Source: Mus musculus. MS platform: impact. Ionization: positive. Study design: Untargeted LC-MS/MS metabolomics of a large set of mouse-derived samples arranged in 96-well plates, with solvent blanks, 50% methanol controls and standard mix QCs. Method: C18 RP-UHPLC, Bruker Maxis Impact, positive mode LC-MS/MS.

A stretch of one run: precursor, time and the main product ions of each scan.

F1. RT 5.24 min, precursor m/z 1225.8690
strong (>30%): 355.2639 373.2745
medium (5-30%): 356.2672 374.2778 391.2851 799.5718 817.5822 818.5857
weak (<5%): 375.2806 781.5605 800.5753 819.5891

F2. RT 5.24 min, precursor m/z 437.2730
strong (>30%): 355.2636 409.1833 427.1925
medium (5-30%): 159.1158 185.1332 199.1486 227.1805 239.1771 356.2713 407.1697 408.1827 410.1880 425.1840 428.1995

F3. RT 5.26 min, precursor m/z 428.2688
strong (>30%): 355.2628
medium (5-30%): 109.1031 151.0768 159.1154 199.1499 213.1618 356.2668 357.2696 373.2726 411.2186
weak (<5%): 145.1025 227.1793 247.1686 255.2112

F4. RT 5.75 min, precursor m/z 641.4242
strong (>30%): 149.0968
medium (5-30%): 150.0998 411.3622
weak (<5%): 187.0747 189.1278 412.3662

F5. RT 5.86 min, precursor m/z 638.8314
strong (>30%): 149.0966
medium (5-30%): 150.0995 151.0759 229.1544 398.2178 411.3646
weak (<5%): 110.0733 120.0820 165.0900 187.1097 189.1282 230.1560 234.1245 429.3728

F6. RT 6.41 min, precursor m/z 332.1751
strong (>30%): 151.0762
medium (5-30%): 81.0660 95.0877 98.9771 135.0801 152.0785 178.1283 187.1339 193.0748 235.1568 243.1447 244.1593 253.1636 285.1705

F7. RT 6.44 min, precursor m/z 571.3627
strong (>30%): 217.0866 247.0968 496.3552
medium (5-30%): 175.0780 216.0782 218.0903 248.1018 291.0871 292.0885 497.3601
weak (<5%): 201.0897 245.0783 273.0739 293.1002

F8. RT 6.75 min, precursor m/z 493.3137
strong (>30%): 493.3137
medium (5-30%): 447.2481
weak (<5%): 127.0391 184.0744 195.0031 327.2892 401.1638 448.2561

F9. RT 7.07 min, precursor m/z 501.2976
strong (>30%): 341.3064 461.2648
medium (5-30%): 120.9675 172.9549 195.0047 308.9438 342.3081 364.9683 381.2976 443.2527 462.2668 477.2321 478.2295 495.2432

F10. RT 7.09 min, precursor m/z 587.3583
strong (>30%): 217.0867 247.0982 291.0860 512.3510
medium (5-30%): 148.0040 165.0926 216.0793 218.0907 248.0999 292.0889 426.2689 494.3454 495.3452 513.3530

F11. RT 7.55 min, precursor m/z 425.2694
strong (>30%): 281.1346 337.2037 365.1991

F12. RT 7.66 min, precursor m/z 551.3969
strong (>30%): 197.1199 337.2057 374.2590 374.7592
medium (5-30%): 131.0031 149.0121 206.1251 243.1435 263.2358 319.1955 338.2087 355.2169 375.2632 393.2307

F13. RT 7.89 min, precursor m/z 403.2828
strong (>30%): 403.2828
medium (5-30%): 120.0802 149.0124 311.1880 329.2047
weak (<5%): 345.2071

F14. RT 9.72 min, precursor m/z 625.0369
strong (>30%): 622.0294
medium (5-30%): 540.0061 623.0319
weak (<5%): 393.9705 475.9937 477.9894 558.0165

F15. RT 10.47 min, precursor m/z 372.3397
strong (>30%): 233.1906
medium (5-30%): 217.1610 218.1604 234.1936
weak (<5%): 177.1247
